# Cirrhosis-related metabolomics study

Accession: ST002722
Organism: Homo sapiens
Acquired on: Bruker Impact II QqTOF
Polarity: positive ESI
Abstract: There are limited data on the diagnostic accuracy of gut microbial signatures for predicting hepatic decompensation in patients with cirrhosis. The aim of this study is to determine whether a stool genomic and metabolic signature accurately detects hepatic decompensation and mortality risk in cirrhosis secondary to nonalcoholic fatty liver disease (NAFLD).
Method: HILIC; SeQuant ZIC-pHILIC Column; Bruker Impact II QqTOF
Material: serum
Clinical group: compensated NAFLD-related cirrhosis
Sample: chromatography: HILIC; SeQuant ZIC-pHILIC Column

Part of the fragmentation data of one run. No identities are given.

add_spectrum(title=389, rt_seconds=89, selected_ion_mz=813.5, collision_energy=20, masses=np.array([155.0, 393.2, 394.3, 419.3, 420.3, 421.3, 422.3, 811.5, 813.5]), heights=np.array([37, 100, 20, 36, 10, 54, 11, 14, 17]))

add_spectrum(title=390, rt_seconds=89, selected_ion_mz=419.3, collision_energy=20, masses=np.array([99.0, 155.0, 171.1]), heights=np.array([20, 100, 35]))

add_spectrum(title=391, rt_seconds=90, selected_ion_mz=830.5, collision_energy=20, masses=np.array([155.0, 393.2, 394.3, 410.3, 411.3, 419.3, 420.3, 421.3, 422.3, 434.3, 436.3, 437.3, 438.3, 439.3, 811.5, 813.5]), heights=np.array([17, 100, 15, 76, 20, 47, 13, 56, 9, 8, 47, 12, 55, 14, 12, 14]))

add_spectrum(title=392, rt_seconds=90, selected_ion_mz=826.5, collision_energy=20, masses=np.array([155.0, 263.2, 393.2, 394.3, 410.3, 411.3, 415.2, 417.2, 419.3, 420.3, 421.3, 434.3, 435.3, 436.3, 437.3, 438.3, 811.5, 813.5]), heights=np.array([23, 15, 91, 19, 100, 15, 12, 26, 60, 23, 42, 75, 18, 93, 15, 44, 20, 14]))

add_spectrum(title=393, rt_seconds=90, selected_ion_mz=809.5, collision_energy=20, masses=np.array([155.0, 263.2, 265.3, 393.2, 394.3, 417.2, 419.3, 421.3, 809.5]), heights=np.array([36, 13, 11, 100, 16, 16, 43, 33, 10]))

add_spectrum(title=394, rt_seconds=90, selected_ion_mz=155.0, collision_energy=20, masses=np.array([99.0]), heights=np.array([100]))

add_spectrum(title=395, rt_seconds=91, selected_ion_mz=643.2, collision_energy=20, masses=np.array([251.0, 393.2, 410.3]), heights=np.array([100, 84, 94]))

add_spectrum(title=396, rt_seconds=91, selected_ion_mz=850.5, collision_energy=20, masses=np.array([393.2, 410.3, 417.3, 419.3, 432.2, 434.3, 435.3, 436.3, 441.2, 458.3, 459.3, 460.3]), heights=np.array([51, 27, 35, 35, 29, 83, 28, 51, 25, 100, 33, 47]))

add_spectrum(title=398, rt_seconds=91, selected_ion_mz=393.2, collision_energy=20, masses=np.array([69.1, 71.1, 85.1, 95.1, 99.0, 155.0, 239.2, 379.2, 379.3, 393.2]), heights=np.array([7, 16, 12, 13, 16, 100, 11, 7, 11, 11]))

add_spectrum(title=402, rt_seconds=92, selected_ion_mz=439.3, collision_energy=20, masses=np.array([71.1, 81.1, 83.1, 85.1, 95.1, 97.1, 99.0, 109.1, 111.1, 123.1, 155.0, 156.0, 265.3, 267.3, 420.3, 421.3, 422.3, 423.3]), heights=np.array([15, 7, 7, 11, 13, 9, 11, 8, 4, 4, 100, 5, 4, 11, 11, 88, 15, 5]))

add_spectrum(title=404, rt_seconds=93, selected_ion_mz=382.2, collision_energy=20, masses=np.array([155.0, 365.2]), heights=np.array([100, 80]))

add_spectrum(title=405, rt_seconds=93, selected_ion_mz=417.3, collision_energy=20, masses=np.array([95.1, 155.0]), heights=np.array([41, 100]))
